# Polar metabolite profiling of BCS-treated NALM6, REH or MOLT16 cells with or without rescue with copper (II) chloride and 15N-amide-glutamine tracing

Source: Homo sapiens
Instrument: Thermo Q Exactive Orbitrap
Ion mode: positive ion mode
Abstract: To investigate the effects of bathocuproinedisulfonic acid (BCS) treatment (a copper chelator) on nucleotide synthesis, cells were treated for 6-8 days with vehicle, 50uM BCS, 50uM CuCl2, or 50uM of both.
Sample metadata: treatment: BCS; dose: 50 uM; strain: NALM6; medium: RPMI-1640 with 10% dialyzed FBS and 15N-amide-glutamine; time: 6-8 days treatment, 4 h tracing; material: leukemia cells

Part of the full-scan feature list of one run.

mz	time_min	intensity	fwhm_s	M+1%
465.885	19.02	5.7e5	27	-
655.328	19.02	5.5e5	22	-
413.264	19.02	4.8e5	33	-
686.325	19.02	4.6e5	20	51
823.291	19.02	4.2e5	20	-
638.793	19.02	4.1e5	22	-
793.760	19.02	4.0e5	20	-
70.315	19.02	3.7e5	17	-
660.776	19.02	3.3e5	13	-
678.809	19.02	3.1e5	27	-
759.315	19.02	3.0e5	14	-
208.944	19.02	2.6e5	26	-
248.930	19.02	2.6e5	17	-
440.941	19.02	1.9e5	16	-
792.290	19.02	1.8e5	13	-
77.204	19.02	1.4e5	13	-
709.779	19.05	5.4e5	23	-
170.950	19.05	5.3e5	32	-
644.337	19.05	5.3e5	22	63
949.761	19.05	5.1e5	9	-
398.883	19.05	4.8e5	26	-
751.767	19.05	4.6e5	25	-
466.885	19.05	4.5e5	20	-
572.850	19.05	4.1e5	29	-
82.026	19.05	4.0e5	27	-
708.308	19.05	3.9e5	20	-
835.752	19.05	3.8e5	16	-
332.867	19.05	3.7e5	32	-
550.870	19.05	3.1e5	27	-
77.643	19.05	3.0e5	22	-
865.781	19.05	2.4e5	13	-
88.021	19.05	1.9e5	23	-
86.974	19.05	1.8e5	20	-
813.770	19.07	5.9e5	22	-
728.318	19.07	5.8e5	12	-
477.845	19.07	5.4e5	26	-
466.855	19.07	5.3e5	23	-
593.329	19.07	4.8e5	14	-
72.758	19.07	3.9e5	20	-
750.295	19.07	3.5e5	9	-
762.758	19.07	3.4e5	20	-
447.346	19.07	3.3e5	25	-
82.089	19.07	2.7e5	17	-
700.762	19.07	2.6e5	17	-
927.283	19.07	2.6e5	10	-
105.042	19.07	2.5e5	32	-
761.287	19.07	2.4e5	14	147
604.321	19.07	2.3e5	10	-
77.642	19.07	2.2e5	20	-
500.329	19.07	2.0e5	19	-
526.831	19.10	6.2e5	14	-
705.833	19.10	6.1e5	16	-
711.751	19.10	6.0e5	12	-
970.740	19.10	5.1e5	30	-
781.297	19.10	4.7e5	23	-
582.339	19.10	4.7e5	20	54
740.780	19.10	4.6e5	29	-
666.320	19.10	4.1e5	26	-
75.200	19.10	4.0e5	19	-
528.888	19.10	3.7e5	25	-
70.754	19.10	3.7e5	14	-
316.919	19.10	3.7e5	23	-
972.716	19.10	3.7e5	13	-
553.313	19.10	3.6e5	13	-
919.735	19.10	3.2e5	9	-
317.914	19.10	2.9e5	30	-
779.826	19.10	2.5e5	19	-
100.752	19.10	2.5e5	7	-
876.272	19.10	2.5e5	17	-
88.978	19.10	2.4e5	17	-
91.421	19.10	2.3e5	17	-
803.281	19.10	2.3e5	13	-
423.879	19.10	2.2e5	14	-
83.060	19.10	2.0e5	59	-
438.831	19.10	1.9e5	30	-
169.980	19.12	5.3e5	23	-
527.887	19.12	5.0e5	30	-
717.326	19.12	3.9e5	16	-
739.310	19.12	3.8e5	22	-
633.345	19.12	3.7e5	19	-
311.218	19.12	3.6e5	30	-
106.972	19.12	3.5e5	27	-
677.306	19.12	3.1e5	22	-
79.647	19.12	3.0e5	27	-
193.131	19.12	2.7e5	17	-
635.318	19.12	2.6e5	23	-
82.089	19.12	2.3e5	14	-
80.085	19.12	1.8e5	22	-
855.759	19.14	6.2e5	22	-
870.695	19.14	6.0e5	22	-
897.753	19.14	5.8e5	20	-
888.736	19.14	5.7e5	17	60
981.734	19.14	5.6e5	16	-
976.662	19.14	5.0e5	13	-
939.746	19.14	5.0e5	22	-
770.306	19.14	4.2e5	27	-
613.335	19.14	4.1e5	25	-
602.348	19.14	4.0e5	16	-
938.275	19.14	3.9e5	19	-
624.327	19.14	3.9e5	17	-
700.792	19.14	3.5e5	25	-
73.196	19.14	2.8e5	25	-
637.793	19.17	6.3e5	20	-
625.799	19.17	5.6e5	12	-
549.870	19.17	5.1e5	26	-
908.742	19.17	4.9e5	12	-
113.107	19.17	4.4e5	468	-
634.846	19.17	3.6e5	27	-
802.811	19.17	3.3e5	9	-
918.266	19.17	3.1e5	19	-
663.845	19.17	2.9e5	13	-
854.788	19.17	2.9e5	17	-
234.936	19.17	2.7e5	13	-
141.139	19.17	2.2e5	60	-
98.310	19.17	2.0e5	14	-
79.646	19.17	1.9e5	26	-
234.821	19.17	1.6e5	14	-
812.300	19.19	4.4e5	27	-
896.281	19.19	4.4e5	22	-
393.862	19.19	4.1e5	23	-
128.970	19.19	3.4e5	16	-
980.264	19.19	3.1e5	14	-
72.081	19.19	2.1e5	23	-
85.219	19.19	2.0e5	27	-
678.765	19.22	5.5e5	29	-
378.877	19.22	2.3e5	25	-
133.079	19.22	2.1e5	49	-
442.899	19.24	5.1e5	32	-
234.901	19.24	4.0e5	12	-
128.938	19.24	3.8e5	17	-
208.933	19.24	2.4e5	10	-
765.734	19.24	1.7e5	13	-
455.863	19.24	1.7e5	13	-
128.969	19.26	4.3e5	32	-
656.830	19.26	3.7e5	25	-
250.948	19.26	1.7e5	9	-
261.130	19.26	1.6e5	16	-
115.123	19.26	1.4e5	52	-
484.895	19.29	2.0e5	21	-
398.871	19.29	1.8e5	13	-
209.942	19.29	1.3e5	13	-
234.933	19.31	3.2e5	7	-
226.936	19.31	2.7e5	23	-
128.927	19.31	1.4e5	12	-
266.171	19.34	2.9e5	50	-
139.123	19.34	2.7e5	52	-
128.916	19.34	2.3e5	19	-
158.154	19.34	2.3e5	50	-
237.163	19.34	1.6e5	43	-
150.027	19.34	1.5e5	43	-
202.922	19.34	1.4e5	15	-
286.927	19.36	3.2e5	36	-
162.953	19.36	1.6e5	13	-
824.763	19.36	1.5e5	7	-
740.814	19.36	1.1e5	6	-
170.096	19.39	2.5e5	40	-
172.133	19.39	1.7e5	39	-
144.982	19.39	1.5e5	40	-
148.061	19.39	1.5e5	9	-
213.160	19.39	1.5e5	40	-
570.809	19.39	1.2e5	13	-
136.022	19.41	4.0e5	607	-
179.064	19.41	1.8e5	39	-
280.135	19.41	1.2e5	39	-
433.329	19.41	1.2e5	42	-
120.972	19.41	1.2e5	18	-
352.898	19.41	1.1e5	6	-
184.181	19.41	1.1e5	40	-
823.291	19.41	9.9e4	12	-
74.060	19.41	9.5e4	43	-
205.086	19.41	8.5e4	28	-
378.904	19.41	8.0e4	12	-
117.102	19.43	1.1e5	42	-
122.006	19.43	8.9e4	25	-
444.850	19.43	8.8e4	15	-
180.964	19.46	3.9e5	34	-
239.148	19.46	1.5e5	42	-
393.289	19.46	1.2e5	40	-
151.097	19.46	1.1e5	9	-
124.087	19.46	7.4e4	36	-
84.081	19.46	6.7e4	18	-
168.954	19.48	1.2e5	7	-
418.870	19.48	9.7e4	12	-
961.725	19.48	7.5e4	13	-
118.065	19.48	7.0e4	24	-
160.133	19.48	6.5e4	34	-
420.330	19.51	1.7e5	34	-
190.050	19.51	9.8e4	32	-
206.067	19.51	7.2e4	32	-
132.089	19.51	6.6e4	33	-
104.071	19.51	6.3e4	32	-
145.134	19.51	5.8e4	32	-
147.169	19.53	2.3e5	50	-
228.195	19.53	1.7e5	39	-
327.006	19.53	1.5e5	39	-
956.748	19.53	7.7e4	7	-
198.149	19.53	7.3e4	32	-
136.084	19.53	7.0e4	32	-
280.161	19.53	6.2e4	30	-
773.754	19.53	6.0e4	12	-
